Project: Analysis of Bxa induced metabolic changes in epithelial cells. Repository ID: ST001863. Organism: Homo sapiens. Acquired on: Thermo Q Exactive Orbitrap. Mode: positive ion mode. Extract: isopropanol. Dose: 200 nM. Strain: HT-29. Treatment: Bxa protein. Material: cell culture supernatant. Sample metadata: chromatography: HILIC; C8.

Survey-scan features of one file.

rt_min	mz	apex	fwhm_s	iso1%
0.17	203.081	2.3e5	2	-
0.29	203.081	2.4e5	7	-
0.41	203.081	2.4e5	2	-
0.45	102.128	6.9e5	2	-
0.46	145.170	2.4e5	1	8
0.52	196.170	2.8e5	2	-
0.57	196.170	2.9e5	2	-
0.61	250.988	2.5e5	8	-
0.62	196.170	3.0e5	16	-
0.80	198.185	4.1e5	2	-
0.82	198.185	4.3e5	17	-
0.87	262.180	2.9e5	60	-
0.88	196.170	2.9e5	2	-
0.92	296.046	4.5e5	7	4
0.92	486.346	2.8e5	5	25
0.93	272.970	3.5e5	8	2
0.94	196.170	3.0e5	16	-
0.95	250.988	1.7e6	8	2
1.05	355.064	2.7e6	6	20
1.14	269.035	2.8e5	6	-
1.14	310.062	2.3e5	6	-
1.14	265.003	1.3e7	5	3
1.15	241.003	3.2e6	6	1
1.22	196.170	2.7e5	2	-
1.23	198.185	4.2e5	13	-
1.25	196.170	2.8e5	2	-
1.31	196.170	3.0e5	5	-
1.36	196.170	2.9e5	7	-
1.44	369.352	1.2e6	4	29
1.44	690.619	2.7e5	3	52
1.46	684.203	2.4e5	3	63
1.47	610.185	5.4e5	3	53
1.47	663.454	2.9e6	4	46
1.47	680.481	2.7e6	4	47
1.47	708.512	3.9e5	3	46
1.48	536.166	4.1e5	3	41
1.51	654.332	6.3e6	5	37
1.51	637.306	1.3e6	5	37
1.53	682.364	3.4e5	6	38
1.58	484.255	2.9e6	4	28
1.58	556.276	2.9e5	4	30
1.58	506.239	6.8e5	4	28
1.61	269.100	3.5e5	4	17
1.61	446.239	5.4e5	4	21
1.61	578.260	2.5e5	3	31
1.62	407.016	4.2e5	3	11
1.62	442.171	3.3e5	4	19
1.64	502.244	5.8e5	3	28
1.64	413.217	5.8e5	4	22
1.64	490.265	4.7e5	4	25
1.64	430.244	3.6e5	4	21
1.64	614.245	2.8e5	3	29
1.65	534.292	2.9e5	4	27
1.66	522.239	3.8e5	3	22
1.66	449.149	2.6e5	3	20
1.66	277.128	2.4e5	3	14
1.68	388.161	2.7e5	3	19
1.69	267.172	4.6e5	3	11
1.74	399.251	3.5e6	2	20
1.76	338.342	5.3e6	3	24
1.76	675.677	2.4e5	2	47
1.77	228.196	1.7e6	3	13
1.77	244.191	1.0e6	3	14
1.77	198.185	4.7e5	31	-
1.77	209.154	4.5e5	3	12
1.77	408.309	3.2e5	2	22
1.77	226.180	2.4e6	3	14
1.77	208.170	4.3e5	3	11
1.77	285.095	3.3e5	3	15
1.77	191.143	2.7e5	3	14
1.77	173.132	2.5e5	3	13
1.78	387.194	5.3e5	3	23
1.78	369.080	2.7e5	2	18
1.82	501.990	1.2e6	3	4
1.82	282.030	3.5e5	4	4
1.83	265.003	5.1e7	4	3
1.83	279.019	1.9e6	4	4
1.83	310.062	1.1e6	4	5
1.83	237.993	6.0e5	4	2
1.83	223.977	4.0e5	4	-
1.83	241.004	2.3e5	4	-
1.86	355.064	1.3e7	5	22
1.90	528.181	5.5e5	2	26
1.90	484.191	4.4e5	2	24
1.90	353.117	2.9e5	2	14
1.90	192.102	1.4e6	2	12
1.90	228.196	1.4e6	2	13
1.90	226.180	5.0e5	2	14
1.90	183.078	4.2e5	2	6
1.90	244.191	3.8e5	2	13
1.90	377.046	2.9e5	5	19
1.90	526.432	2.7e5	2	30
1.90	178.086	2.5e5	3	8
1.90	482.406	2.4e5	2	24
1.95	262.180	7.5e5	11	-
1.96	180.102	2.6e5	5	-
1.99	340.048	4.8e5	11	-
1.99	283.050	3.0e5	11	-
1.99	336.054	2.9e5	11	-
1.99	177.044	2.8e5	9	-
